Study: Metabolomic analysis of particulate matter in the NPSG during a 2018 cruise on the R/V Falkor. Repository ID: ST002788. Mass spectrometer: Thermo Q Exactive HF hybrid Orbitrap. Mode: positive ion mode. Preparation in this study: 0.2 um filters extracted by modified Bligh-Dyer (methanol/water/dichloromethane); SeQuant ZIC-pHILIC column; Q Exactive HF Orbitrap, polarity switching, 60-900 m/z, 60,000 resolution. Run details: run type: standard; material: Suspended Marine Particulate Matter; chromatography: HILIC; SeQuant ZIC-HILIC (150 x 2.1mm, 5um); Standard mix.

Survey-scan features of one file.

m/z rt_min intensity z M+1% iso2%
100.087 21.54 1.8e6 - - -
115.087 21.54 1.4e6 - - -
139.098 21.54 1.3e6 - - -
144.113 21.54 1.3e6 - - -
114.103 21.54 1.1e6 - - -
89.071 21.54 9.9e5 - - -
138.103 21.54 9.4e5 - - -
150.103 21.54 8.2e5 - - -
101.108 21.54 8.0e5 - - -
117.103 21.54 7.5e5 - - -
158.092 21.54 7.0e5 - - -
160.108 21.54 6.0e5 - - -
156.113 21.54 5.8e5 - - -
163.098 21.54 5.7e5 - - -
102.075 21.54 5.5e5 - - -
183.124 21.54 5.0e5 - - -
181.108 21.54 4.5e5 - - -
96.081 21.54 4.0e5 - - -
